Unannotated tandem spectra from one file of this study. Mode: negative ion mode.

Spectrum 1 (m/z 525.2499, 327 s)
> <peak mz="175.0764" i="28"/>
> <peak mz="189.0427" i="25"/>
> <peak mz="190.0480" i="19"/>
> <peak mz="191.0573" i="14"/>
> <peak mz="202.0788" i="91"/>
> <peak mz="207.1390" i="294"/>
> <peak mz="234.0771" i="29"/>
> <peak mz="235.0830" i="27"/>
> <peak mz="251.1289" i="878"/>
> <peak mz="252.1323" i="25"/>
> <peak mz="353.1232" i="16"/>
> <peak mz="368.1460" i="18"/>
> <peak mz="411.1743" i="19"/>
> <peak mz="412.1768" i="65"/>
> <peak mz="456.1618" i="51"/>
> <peak mz="525.2443" i="999"/>

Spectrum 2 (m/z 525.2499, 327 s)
> <peak mz="175.0763" i="24"/>
> <peak mz="189.0428" i="27"/>
> <peak mz="190.0489" i="19"/>
> <peak mz="202.0788" i="64"/>
> <peak mz="207.1390" i="280"/>
> <peak mz="234.0770" i="28"/>
> <peak mz="235.0822" i="30"/>
> <peak mz="251.1289" i="822"/>
> <peak mz="252.1322" i="23"/>
> <peak mz="353.1216" i="21"/>
> <peak mz="368.1468" i="18"/>
> <peak mz="411.1758" i="15"/>
> <peak mz="412.1765" i="61"/>
> <peak mz="456.1613" i="50"/>
> <peak mz="525.2440" i="999"/>

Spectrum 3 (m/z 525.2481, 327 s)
> <peak mz="207.1391" i="270"/>
> <peak mz="251.1290" i="804"/>
> <peak mz="525.2432" i="999"/>

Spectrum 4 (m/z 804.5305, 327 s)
> <peak mz="697.5059" i="999"/>

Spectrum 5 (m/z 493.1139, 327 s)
> <peak mz="369.0616" i="171"/>
> <peak mz="493.1142" i="999"/>

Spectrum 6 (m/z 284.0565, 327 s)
> <peak mz="284.0565" i="999"/>

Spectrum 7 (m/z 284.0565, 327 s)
> <peak mz="202.0788" i="17"/>
> <peak mz="284.0566" i="999"/>

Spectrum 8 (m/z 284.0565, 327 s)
> <peak mz="202.0788" i="47"/>
> <peak mz="284.0569" i="999"/>

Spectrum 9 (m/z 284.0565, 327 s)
> <peak mz="202.0788" i="21"/>
> <peak mz="284.0569" i="999"/>

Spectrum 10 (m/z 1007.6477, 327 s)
> <peak mz="1006.6430" i="999"/>
> <peak mz="1007.6469" i="543"/>

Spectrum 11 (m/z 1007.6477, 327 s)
> <peak mz="207.1389" i="350"/>
> <peak mz="208.1423" i="49"/>
> <peak mz="251.1288" i="999"/>
> <peak mz="252.1322" i="159"/>
> <peak mz="270.2184" i="28"/>
> <peak mz="366.2504" i="46"/>
> <peak mz="384.2613" i="215"/>
> <peak mz="385.2642" i="53"/>
> <peak mz="414.2714" i="42"/>
> <peak mz="681.4739" i="48"/>
> <peak mz="682.4871" i="54"/>
> <peak mz="710.4821" i="154"/>
> <peak mz="711.4852" i="331"/>
> <peak mz="712.4970" i="384"/>
> <peak mz="754.5088" i="157"/>
> <peak mz="755.5117" i="404"/>
> <peak mz="756.5231" i="444"/>
> <peak mz="1007.6483" i="209"/>

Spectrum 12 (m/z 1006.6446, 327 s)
> <peak mz="1006.6452" i="999"/>
